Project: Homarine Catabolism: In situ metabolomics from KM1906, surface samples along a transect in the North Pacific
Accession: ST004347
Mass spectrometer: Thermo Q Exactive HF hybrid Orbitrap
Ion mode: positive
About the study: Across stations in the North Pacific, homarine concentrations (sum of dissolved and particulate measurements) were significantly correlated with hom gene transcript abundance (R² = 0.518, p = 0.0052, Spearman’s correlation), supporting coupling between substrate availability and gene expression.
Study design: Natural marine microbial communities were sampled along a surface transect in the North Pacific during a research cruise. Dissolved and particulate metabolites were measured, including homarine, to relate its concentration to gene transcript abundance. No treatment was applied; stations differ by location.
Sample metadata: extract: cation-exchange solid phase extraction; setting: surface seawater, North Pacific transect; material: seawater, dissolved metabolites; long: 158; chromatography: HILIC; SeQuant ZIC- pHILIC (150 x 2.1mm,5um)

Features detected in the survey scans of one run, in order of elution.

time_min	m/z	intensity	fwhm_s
2.25	228.160	4.1e4	6
2.25	149.071	4.1e4	4
2.25	234.113	4.1e4	7
2.25	252.123	4.0e4	5
2.25	240.123	4.0e4	10
2.25	184.097	3.9e4	7
2.25	170.154	3.8e4	6
2.25	251.139	3.8e4	7
2.25	178.106	3.8e4	6
2.25	160.097	3.7e4	4
2.25	181.097	3.7e4	15
2.25	178.087	3.6e4	9
2.25	226.107	3.6e4	11
2.25	197.129	3.4e4	19
2.25	237.124	3.4e4	9
2.25	256.155	3.3e4	5
2.25	218.139	3.2e4	11
2.25	346.175	3.2e4	8
2.25	260.186	3.2e4	21
2.25	201.112	3.2e4	6
2.25	195.088	3.1e4	58
2.25	306.181	3.0e4	5
2.25	221.129	3.0e4	7
2.25	265.061	3.0e4	5
2.25	254.139	3.0e4	6
2.25	266.139	3.0e4	12
2.25	84.081	2.9e4	27
2.25	236.128	2.9e4	13
2.25	206.118	2.8e4	13
2.25	140.071	2.7e4	14
2.25	267.171	2.7e4	9
2.25	140.082	2.7e4	7
2.25	223.108	2.7e4	6
2.25	313.177	2.6e4	46
2.25	165.091	2.5e4	10
2.25	153.077	2.2e4	11
2.26	180.066	7.3e4	4
2.26	202.144	6.9e4	6
2.26	201.066	6.6e4	7
2.26	271.997	6.2e4	8
2.26	204.123	5.6e4	5
2.26	256.166	5.6e4	5
2.26	212.128	5.3e4	6
2.26	141.102	5.2e4	12
2.26	242.045	5.0e4	4
2.26	139.075	4.4e4	6
2.26	230.970	4.4e4	7
2.26	238.144	4.2e4	6
2.26	179.082	3.9e4	7
2.26	82.066	3.8e4	12
2.26	242.175	3.6e4	7
2.26	279.134	3.5e4	7
2.26	105.045	3.4e4	18
2.26	225.123	3.2e4	18
2.26	134.071	3.1e4	13
2.26	157.086	3.1e4	5
2.26	218.175	3.0e4	5
2.26	265.155	2.7e4	4
2.26	211.144	2.6e4	14
2.26	147.081	2.6e4	41
2.26	185.129	2.5e4	10
2.28	230.248	8.0e4	13
2.28	261.121	7.1e4	5
2.28	173.129	5.4e4	10
2.28	125.082	3.2e4	4
2.30	315.301	6.6e4	12
2.30	252.144	4.1e4	5
2.30	173.080	3.6e4	9
2.30	329.280	3.5e4	32
2.30	189.066	3.4e4	19
2.30	112.087	2.1e4	82
2.31	284.978	1.8e4	5
2.31	270.963	1.8e4	6
2.31	354.994	1.7e4	6
2.33	88.096	2.4e4	20
2.33	115.076	1.9e4	6
2.34	123.041	2.4e4	47
2.34	230.085	2.3e4	107
2.34	330.264	1.9e4	7
2.34	164.067	1.7e4	23
2.36	111.056	7.7e4	23
2.36	139.018	5.8e4	35
2.36	144.928	4.8e4	37
2.36	212.033	3.8e4	25
2.36	199.050	3.0e4	30
2.36	328.165	2.4e4	15
2.36	226.211	1.8e4	37
2.36	100.040	1.7e4	8
2.37	241.060	7.8e4	129
2.37	234.918	2.7e4	33
2.37	256.059	2.7e4	37
2.37	188.027	1.8e4	7
2.37	151.087	1.8e4	7
2.39	184.108	2.1e4	12
2.39	184.038	1.9e4	98
2.39	114.128	1.7e4	12
2.39	124.040	1.5e4	5
2.41	156.991	2.6e4	49
2.42	163.050	4.1e4	16
2.42	193.095	2.9e4	13
2.42	194.942	2.0e4	6
2.42	60.058	1.9e4	43
2.42	196.081	1.7e4	20
2.42	264.160	1.6e4	8
2.44	297.042	1.9e4	9
2.44	86.084	1.7e4	15
2.44	185.129	1.6e4	9
2.44	136.103	1.5e4	20
2.45	227.340	1.9e4	20
2.45	142.098	1.7e4	14
2.47	223.957	4.7e4	12
2.47	168.946	2.9e4	31
2.47	112.112	1.7e4	42
2.48	165.139	1.5e4	9
2.48	130.065	1.5e4	26
2.48	90.111	1.5e4	18
2.50	78.956	1.9e4	14
2.51	355.935	3.5e4	22
2.51	198.066	1.9e4	5
2.51	521.359	1.8e4	5
2.51	304.248	1.7e4	7
2.51	357.099	1.7e4	13
2.51	71.050	1.6e4	24
2.53	187.050	4.6e4	33
2.53	72.045	2.9e4	19
2.53	106.066	2.4e4	38
2.53	178.123	2.4e4	54
2.53	166.975	2.0e4	26
2.53	157.170	1.9e4	131
2.53	73.040	1.9e4	18
2.55	353.936	6.8e4	21
2.56	151.012	1.7e4	11
2.56	168.158	1.6e4	7
2.58	149.014	4.0e4	27
2.58	147.063	3.3e4	19
2.58	208.181	2.7e4	43
2.58	162.033	2.1e4	12
2.58	135.055	1.9e4	16
2.58	384.146	1.5e4	19
2.58	183.030	1.5e4	13
2.59	315.191	4.3e4	38
2.59	122.060	1.9e4	8
2.59	181.015	1.6e4	38
2.61	202.975	4.6e4	15
2.61	251.223	2.2e4	54
2.61	242.968	2.0e4	15
2.61	398.994	1.9e4	26
2.61	148.039	1.8e4	26
2.61	251.985	1.5e4	27
2.63	115.069	3.5e4	21
2.63	104.108	2.2e4	21
2.63	169.086	1.5e4	19
2.64	123.056	7.4e4	21
2.64	184.061	2.3e4	29
2.66	148.059	4.1e4	28
2.66	460.270	1.7e4	47
2.66	447.348	1.6e4	13
2.67	360.248	4.7e4	33
2.67	84.056	4.5e4	23
2.67	239.081	1.9e4	23
2.67	95.019	1.8e4	49
2.67	173.081	1.7e4	15
2.69	192.096	4.1e4	45
2.69	170.071	3.5e4	36
2.69	121.040	3.2e4	27
2.69	425.267	1.9e4	29
2.69	382.877	1.7e4	13
2.69	159.065	1.5e4	14
2.70	150.092	1.8e4	20
2.70	262.144	1.8e4	11
2.70	338.056	1.7e4	55
2.70	169.097	1.5e4	5
2.72	114.105	2.6e4	25
2.72	198.066	1.5e4	8
2.72	141.091	1.5e4	11
2.72	334.311	1.5e4	33
2.74	104.037	1.6e4	16
2.75	105.045	4.2e4	37
2.75	167.082	1.8e4	15
2.75	193.102	1.8e4	22
2.77	115.051	2.4e4	19
2.77	124.097	1.9e4	25
2.77	319.055	1.6e4	22
2.78	227.334	1.9e4	13
2.78	280.176	1.5e4	20
2.80	101.060	1.6e4	40
2.80	278.212	1.5e4	9
2.80	227.201	1.5e4	14
2.81	355.369	2.6e4	14
2.81	371.327	1.5e4	6
2.81	343.154	1.5e4	13
2.83	131.090	2.2e4	35
2.83	185.117	1.8e4	11
2.83	428.276	1.8e4	37
2.84	136.112	1.8e4	77
2.86	84.058	2.9e4	59
2.87	69.045	6.1e4	20
2.87	182.027	1.6e4	7
2.87	552.872	1.6e4	22
2.87	182.082	1.5e4	11
2.87	216.160	1.5e4	22
2.89	155.045	2.5e4	20
2.89	399.891	2.0e4	29
2.91	318.028	3.8e4	156
2.91	191.164	2.7e4	19
2.91	478.866	2.2e4	64
2.91	197.022	2.2e4	23
2.91	172.133	1.8e4	23
2.91	411.057	1.6e4	24
2.91	259.022	1.6e4	17
2.92	316.188	1.5e4	15
2.92	264.160	1.5e4	14
2.94	400.888	5.9e4	163
2.94	138.066	3.0e4	104
2.94	104.107	1.8e4	34
2.94	389.090	1.6e4	11
2.94	209.154	1.5e4	7
2.95	131.076	7.1e4	18
2.95	493.328	1.7e4	39
2.97	216.066	8.0e4	28
2.97	227.330	1.9e4	7
2.97	169.097	1.6e4	15
2.98	80.949	1.5e4	16
3.00	111.067	2.6e4	78
3.00	382.877	2.1e4	22
3.00	213.114	2.0e4	7
3.00	136.062	1.6e4	14
3.00	208.191	1.6e4	12
3.00	127.075	1.5e4	23
3.01	250.051	3.1e4	46
3.01	153.057	2.2e4	22
3.01	322.910	2.0e4	59
3.01	304.248	1.9e4	44
3.03	235.081	3.4e4	23
3.03	191.013	2.3e4	23
3.03	88.096	1.7e4	93
3.05	92.098	2.0e4	23
3.05	212.165	1.7e4	7
3.05	159.065	1.5e4	9
3.05	117.066	1.5e4	24
3.06	202.108	1.9e4	45
3.08	125.096	1.6e4	25
3.09	709.516	1.9e4	42
3.09	208.935	1.8e4	25
3.09	416.374	1.6e4	11
3.11	233.186	3.5e4	23
3.11	179.064	2.4e4	81
3.11	262.238	2.2e4	22
3.12	124.112	2.4e4	44
3.12	227.327	1.9e4	12
3.12	122.060	1.9e4	41
3.12	438.379	1.5e4	52
3.14	93.105	6.9e4	24
3.15	188.128	4.4e4	74
3.15	216.123	1.7e4	33
3.15	143.082	1.5e4	13
3.17	318.301	1.6e4	34
3.19	86.084	1.6e4	35
3.20	136.076	2.1e4	33
3.20	384.146	1.8e4	23
3.20	182.081	1.5e4	22
3.23	113.071	4.3e4	34
3.25	437.346	1.7e4	48
3.25	381.385	1.6e4	14
3.26	113.079	2.6e4	32
3.26	153.066	1.7e4	14
3.26	168.158	1.6e4	53
3.28	121.053	2.2e4	14
3.28	183.102	1.7e4	10
3.28	198.113	1.6e4	14
3.28	330.264	1.5e4	16
3.29	221.941	3.7e4	15
3.29	438.905	2.8e4	7
3.29	165.139	1.9e4	54
3.31	415.829	2.1e4	12
3.31	148.039	1.8e4	11
3.31	202.108	1.5e4	20
3.31	216.160	1.5e4	23
3.33	186.066	1.5e4	6
3.33	356.280	1.5e4	34
3.34	382.842	1.7e4	11
3.34	181.015	1.6e4	19
3.37	358.235	2.4e4	77
3.37	151.050	2.1e4	23
3.37	211.200	1.8e4	63
3.37	131.082	1.6e4	11
3.37	144.081	1.5e4	9
3.39	143.082	1.7e4	11
3.40	186.149	1.7e4	9
3.42	198.149	1.6e4	34
3.43	394.353	1.9e4	16
3.43	371.327	1.9e4	33
3.43	227.323	1.7e4	15
3.43	246.243	1.7e4	61
3.43	304.176	1.7e4	6
3.45	302.306	1.7e4	63
3.45	229.118	1.6e4	7
3.48	84.058	3.4e4	43
3.48	225.135	2.6e4	162
3.48	158.097	2.1e4	50
3.50	113.060	1.9e4	32
3.50	200.128	1.8e4	19
3.50	318.300	1.7e4	28
3.51	126.066	1.8e4	90
3.51	150.128	1.7e4	10
3.51	218.937	1.7e4	10
3.53	122.024	7.9e4	20
3.53	227.320	1.8e4	19
3.54	150.113	3.6e4	24
3.54	316.285	1.9e4	85
3.54	153.077	1.8e4	66
3.54	234.134	1.7e4	26
3.54	438.379	1.6e4	26
3.54	216.160	1.5e4	18
3.56	357.099	1.9e4	53
3.57	128.082	2.3e4	28
3.57	239.952	2.3e4	33
3.57	709.516	1.8e4	33
3.57	278.903	1.8e4	27
3.59	60.058	1.7e4	12
3.60	130.006	1.8e4	20
3.60	104.107	1.8e4	43
3.62	244.264	2.8e4	78
3.62	208.170	1.9e4	144
3.62	198.113	1.5e4	41
3.64	126.075	2.1e4	68
3.65	319.055	1.8e4	35
3.67	173.071	8.0e4	28
3.67	117.068	1.8e4	36
3.67	340.349	1.7e4	19
3.68	228.123	1.7e4	38
3.70	99.068	6.5e4	24
3.70	246.134	2.5e4	21
3.70	157.097	2.4e4	41
3.70	213.066	2.3e4	56
3.70	236.952	2.1e4	17
3.70	170.154	1.9e4	21
3.70	275.278	1.7e4	4
3.70	112.112	1.6e4	10
3.70	211.200	1.6e4	22
3.71	366.051	4.8e4	25
3.71	128.071	2.9e4	30
3.71	101.080	1.7e4	45
3.73	291.106	1.7e4	63
3.73	173.092	1.7e4	52
3.73	428.276	1.7e4	42
3.73	141.066	1.7e4	33
3.73	182.118	1.6e4	30
3.74	411.109	5.0e4	24
3.74	139.061	2.2e4	10
3.74	199.054	2.0e4	74
3.74	262.144	1.9e4	62
3.74	394.353	1.5e4	6
3.74	125.096	1.5e4	19
3.74	304.176	1.5e4	7
3.76	170.118	5.3e4	71
3.76	202.108	1.5e4	11
3.78	159.999	5.8e4	20
3.78	136.076	1.5e4	34
3.78	105.070	1.5e4	26
3.79	127.050	4.6e4	24
3.79	84.045	2.0e4	32
3.79	180.066	1.9e4	15
3.79	262.238	1.9e4	18
3.79	165.066	1.9e4	16
3.79	182.987	1.5e4	10
3.79	60.058	1.5e4	8
3.79	208.935	1.5e4	17
3.81	193.095	2.6e4	24
3.81	121.040	2.5e4	26
3.81	88.022	1.6e4	33
3.81	200.968	1.5e4	6
3.82	474.894	2.8e4	102
3.82	117.042	2.0e4	18
3.82	218.212	2.0e4	30
3.82	182.081	1.8e4	17
3.82	438.380	1.5e4	4
3.84	141.114	7.5e4	85
3.84	145.097	2.3e4	36
3.84	234.134	1.5e4	14
3.87	118.123	6.5e4	40
3.87	202.032	1.7e4	20
3.87	168.066	1.6e4	39
3.88	68.050	2.8e4	32
3.88	227.201	1.8e4	42
3.88	194.998	1.5e4	23
3.88	391.961	1.5e4	31
3.90	197.065	3.4e4	18
3.91	322.910	2.0e4	17
3.91	184.083	1.8e4	8
3.91	141.984	1.7e4	12
3.93	396.917	2.8e4	36
3.93	160.097	2.4e4	52
3.93	497.970	1.9e4	31
3.93	222.113	1.8e4	62
3.93	186.149	1.7e4	11
3.93	304.248	1.5e4	6
3.95	139.062	3.2e4	13
3.95	140.046	2.7e4	24
3.95	100.040	1.9e4	104
